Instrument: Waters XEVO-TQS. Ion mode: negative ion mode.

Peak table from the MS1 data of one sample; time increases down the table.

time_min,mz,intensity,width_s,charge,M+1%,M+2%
11.00,174.773,1.4e6,26,-,-,-
11.00,175.285,1.3e6,13,-,-,-
11.00,175.349,7.9e5,37,-,-,-
11.00,272.915,7.5e5,32,-,-,-
11.04,157.231,9.3e5,29,-,-,-
11.04,97.113,6.5e5,40,-,-,-
11.04,65.805,5.7e5,24,-,-,-
11.08,117.089,2.6e6,18,-,-,-
11.08,166.770,1.9e6,50,-,-,-
11.08,119.265,7.6e5,47,-,-,-
11.08,208.960,6.3e5,18,-,-,-
11.13,117.153,2.1e6,55,-,-,-
11.13,216.707,1.7e6,34,-,-,-
11.13,174.837,1.2e6,26,-,-,-
11.13,174.709,1.1e6,13,-,-,-
11.13,118.881,9.2e5,53,-,-,-
11.13,258.511,7.1e5,21,-,-,-
11.13,73.104,7.0e5,16,-,-,-
11.13,140.521,6.7e5,50,-,-,-
11.17,167.218,1.6e6,13,-,-,-
11.17,194.619,1.6e6,26,-,-,-
11.17,272.787,7.2e5,13,-,-,-
11.17,254.926,7.1e5,18,-,-,-
11.17,337.956,5.5e5,16,-,-,-
11.17,349.031,3.9e5,24,-,-,-
11.22,194.940,1.8e6,37,-,-,-
11.22,256.783,1.3e6,21,-,-,-
11.22,235.144,1.1e6,18,-,-,-
11.22,266.961,6.7e5,21,-,-,-
11.22,211.009,6.5e5,16,-,-,-
11.22,257.487,3.8e5,32,-,-,-
11.26,116.640,2.3e6,53,-,-,-
11.26,155.182,2.1e6,13,-,-,-
11.26,195.132,1.8e6,18,-,-,-
11.26,337.636,8.1e5,18,-,-,-
11.26,156.911,7.7e5,21,-,-,-
11.26,267.025,7.1e5,37,-,-,-
11.26,274.900,6.5e5,18,-,-,-
11.26,337.188,6.1e5,26,-,-,-
11.30,96.921,1.4e6,11,-,-,-
